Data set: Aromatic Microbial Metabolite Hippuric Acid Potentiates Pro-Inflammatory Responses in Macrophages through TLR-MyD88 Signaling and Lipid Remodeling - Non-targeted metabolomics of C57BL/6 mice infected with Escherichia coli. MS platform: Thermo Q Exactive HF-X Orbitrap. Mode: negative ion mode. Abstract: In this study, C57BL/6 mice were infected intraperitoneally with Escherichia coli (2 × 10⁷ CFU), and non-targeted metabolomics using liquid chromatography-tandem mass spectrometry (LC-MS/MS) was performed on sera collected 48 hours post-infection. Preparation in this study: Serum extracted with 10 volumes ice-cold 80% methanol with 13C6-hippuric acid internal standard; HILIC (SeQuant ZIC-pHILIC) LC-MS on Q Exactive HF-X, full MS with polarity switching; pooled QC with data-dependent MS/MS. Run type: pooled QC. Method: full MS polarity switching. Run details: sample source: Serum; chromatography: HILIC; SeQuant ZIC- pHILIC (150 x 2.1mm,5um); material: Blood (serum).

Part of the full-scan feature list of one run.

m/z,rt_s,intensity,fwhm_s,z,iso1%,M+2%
165.0556,115,2.0e6,8,-,-,-
135.0451,115,1.6e6,7,-,-,-
204.0666,115,1.2e6,7,-,-,-
415.1980,115,7.3e5,9,-,-,-
542.3112,115,6.5e5,11,-,-,-
144.0454,115,6.5e5,7,-,-,-
85.0658,115,6.3e5,4,-,-,-
431.2201,115,6.1e5,10,-,-,-
381.2050,115,5.6e5,7,-,-,-
556.3473,115,4.6e5,15,-,-,-
171.0663,115,4.4e5,10,-,-,-
183.0332,115,3.7e5,6,-,-,-
347.2229,115,3.6e5,15,-,-,-
379.2131,115,3.3e5,4,-,-,-
133.0764,115,2.9e5,4,-,-,-
164.0353,115,2.4e5,9,-,-,-
145.0506,115,2.0e5,6,-,-,-
128.0842,117,3.1e6,6,-,-,-
139.0070,117,2.5e6,10,-,-,-
245.0073,117,2.1e6,4,-,-,-
257.1760,117,2.1e6,6,-,-,-
167.0201,117,2.0e6,6,-,-,-
190.1450,117,1.1e6,6,-,-,-
477.7392,117,9.1e5,6,-,-,-
159.0662,117,7.5e5,7,-,-,-
425.2313,117,7.3e5,4,-,-,-
528.2948,117,6.9e5,7,-,-,-
183.0151,117,6.4e5,4,-,-,-
542.3468,117,5.2e5,10,-,-,-
168.9995,117,4.4e5,4,-,-,-
150.9888,117,4.1e5,7,-,-,-
157.0506,117,3.8e5,16,-,-,-
217.1082,117,3.4e5,20,-,-,-
101.8213,117,3.0e5,4,-,-,-
165.0194,117,3.0e5,13,-,-,-
193.1082,117,2.9e5,3,-,-,-
393.2651,118,3.6e6,6,1,25,6
156.0667,118,2.1e6,3,-,-,-
193.0700,118,2.1e6,4,-,-,-
93.0013,118,1.5e6,6,-,-,-
179.0115,118,1.3e6,4,-,-,-
127.0764,118,1.3e6,4,-,-,-
255.1605,118,1.2e6,4,-,-,-
201.1133,118,1.0e6,4,-,-,-
251.1291,118,1.0e6,7,-,-,-
170.0823,118,7.0e5,13,-,-,-
143.0713,118,6.1e5,10,-,-,-
74.9907,118,5.6e5,8,-,-,-
103.0401,118,5.2e5,4,-,-,-
92.0216,118,5.0e5,7,-,-,-
143.0349,118,3.8e5,15,-,-,-
201.0769,118,3.7e5,15,-,-,-
220.0650,118,3.4e5,3,-,-,-
187.0976,118,3.2e5,4,-,-,-
267.1603,118,3.0e5,9,-,-,-
98.9668,118,2.3e5,29,-,-,-
73.0295,119,2.2e6,8,-,-,-
188.0929,119,1.5e6,9,-,-,-
169.0982,120,2.5e6,10,-,-,-
244.1191,120,5.2e5,9,-,-,-
128.0353,120,4.5e5,30,-,-,-
147.0299,120,3.6e5,11,-,-,-
123.9019,120,3.3e5,10,-,-,-
174.9566,121,7.4e5,6,-,-,-
167.0576,121,4.9e5,25,-,-,-
103.9989,121,2.7e5,22,-,-,-
123.0216,121,2.5e5,9,-,-,-
102.0560,122,6.8e5,15,-,-,-
170.9969,122,6.1e5,12,-,-,-
168.0501,122,3.5e5,22,-,-,-
137.9866,122,2.9e5,13,-,-,-
100.9856,122,2.8e5,24,-,-,-
242.1036,122,2.5e5,9,-,-,-
161.0455,122,2.4e5,35,-,-,-
189.0769,123,2.1e5,11,-,-,-
154.0370,124,3.8e5,23,-,-,-
77.0130,125,2.1e6,4,-,-,-
149.0008,129,3.7e6,20,-,-,-
188.9863,130,3.7e6,26,-,-,-
75.0033,131,1.6e6,4,-,-,-
74.9985,131,3.5e5,11,-,-,-
460.2596,132,5.3e5,9,-,-,-
75.0206,132,5.2e5,8,-,-,-
75.0163,132,3.6e5,8,-,-,-
85.9996,133,4.5e5,50,-,-,-
98.0247,133,2.1e5,18,-,-,-
108.9962,134,5.9e5,41,-,-,-
460.2590,138,7.8e5,6,-,-,-
278.2252,139,2.2e5,25,-,-,-
204.9812,140,2.2e5,26,-,-,-
299.2592,140,2.0e5,37,-,-,-
226.1895,141,2.2e5,17,-,-,-
266.2253,141,2.0e5,22,-,-,-
112.9855,142,2.7e6,15,-,-,-
269.2487,145,9.0e5,39,-,-,-
152.0352,145,4.0e5,72,-,-,-
279.2239,145,2.8e5,20,-,-,-
329.2400,145,2.4e5,22,-,-,-
116.0797,145,2.1e5,30,-,-,-
84.0091,146,2.3e6,31,-,-,-
267.2331,146,8.0e5,31,-,-,-
281.2404,146,6.1e5,25,-,-,-
74.9969,146,4.9e5,10,-,-,-
285.2711,147,3.3e5,31,-,-,-
75.0181,147,3.2e5,16,-,-,-
344.2314,147,2.5e5,19,-,-,-
75.0139,148,1.4e6,8,-,-,-
75.0039,148,1.1e6,6,-,-,-
301.2173,148,1.1e6,29,-,-,-
112.9855,149,3.9e6,7,-,-,-
219.1755,149,3.6e6,267,-,-,-
328.2364,149,1.6e6,30,-,-,-
241.2174,149,1.3e6,38,-,-,-
305.2487,149,7.4e5,31,-,-,-
317.2123,149,5.4e5,26,-,-,-
75.0206,149,4.6e5,15,-,-,-
249.1862,149,4.2e5,32,-,-,-
74.8199,149,4.0e5,22,-,-,-
269.2125,149,3.8e5,28,-,-,-
183.0150,149,2.1e5,12,-,-,-
254.2208,150,2.3e6,30,-,-,-
309.2801,150,7.8e5,30,-,-,-
281.2583,150,3.6e5,12,-,-,-
279.2438,150,2.8e5,13,-,-,-
200.1738,150,2.5e5,28,-,-,-
277.2174,151,4.0e6,29,1,19,10
223.0284,151,1.7e6,27,-,-,-
225.1861,151,1.3e6,26,-,-,-
281.2411,151,8.7e5,17,-,-,-
152.9957,151,6.9e5,15,-,-,-
69.8092,151,4.3e5,30,-,-,-
213.1497,151,3.4e5,26,-,-,-
167.0201,151,3.4e5,35,-,-,-
217.0177,151,3.2e5,19,-,-,-
105.0556,151,2.5e5,36,-,-,-
295.2643,151,2.5e5,26,-,-,-
270.2522,151,2.4e5,22,-,-,-
302.2209,151,2.2e5,32,-,-,-
267.1967,151,2.0e5,15,-,-,-
188.0023,152,8.2e5,12,-,-,-
135.9709,152,5.0e5,74,-,-,-
93.0189,152,2.6e5,28,-,-,-
190.1450,152,2.2e5,18,-,-,-
297.2435,153,6.8e5,29,-,-,-
320.2313,153,5.4e5,31,-,-,-
697.4354,153,4.0e5,25,-,-,-
183.0677,153,2.5e5,18,-,-,-
419.2936,153,2.2e5,30,-,-,-
149.0008,155,3.7e6,9,-,-,-
313.0786,155,7.8e5,28,-,-,-
277.1810,155,7.1e5,22,-,-,-
251.2018,155,6.8e5,27,-,-,-
166.0404,155,4.0e5,20,-,-,-
255.2268,155,3.7e5,10,-,-,-
374.2452,155,3.4e5,19,-,-,-
226.0073,155,2.2e5,16,-,-,-
183.1390,155,2.1e5,24,-,-,-
221.0820,155,2.1e5,18,-,-,-
236.0929,155,2.1e5,11,-,-,-
329.2487,156,7.9e5,26,1,24,-
307.2644,156,6.0e5,31,-,-,-
237.1497,156,4.4e5,25,-,-,-
155.1077,156,4.0e5,29,-,-,-
322.0474,156,3.6e5,19,-,-,-
281.2578,156,3.6e5,9,-,-,-
248.5819,156,2.5e5,12,-,-,-
170.1186,156,2.3e5,25,-,-,-
101.0607,157,2.6e6,52,1,6,-
158.0822,157,1.2e6,27,-,-,-
131.0713,157,1.2e6,31,-,-,-
75.0142,157,9.8e5,9,-,-,-
75.0034,157,9.7e5,18,-,-,-
283.2557,157,8.6e5,28,-,-,-
239.1402,157,8.4e5,46,-,-,-
255.2252,157,6.7e5,24,-,-,-
94.0379,157,5.2e5,65,-,-,-
347.2104,157,5.1e5,31,-,-,-
291.1967,157,4.0e5,20,-,-,-
70.3136,157,3.8e5,30,-,-,-
69.8098,157,3.4e5,29,-,-,-
185.1183,157,3.2e5,35,-,-,-
275.2020,157,2.5e5,19,-,-,-
207.1027,157,2.2e5,25,-,-,-
331.2645,157,2.2e5,34,-,-,-
265.2174,157,2.2e5,24,-,-,-
508.3412,157,2.1e5,18,-,-,-
163.1128,158,1.4e6,65,1,16,-
228.2050,158,9.8e5,31,-,-,-
157.0869,158,4.7e5,34,-,-,-
513.2727,158,4.4e5,30,-,-,-
295.2280,158,3.7e5,29,-,-,-
313.2386,158,2.6e5,32,-,-,-
98.0247,158,2.6e5,20,-,-,-
223.1704,159,6.0e5,28,-,-,-
116.9285,159,4.9e5,17,-,-,-
99.0451,159,3.9e5,21,-,-,-
197.1547,159,3.4e5,32,-,-,-
567.3295,159,3.1e5,10,-,-,-
296.0996,159,2.6e5,18,-,-,-
310.2834,159,2.1e5,8,-,-,-
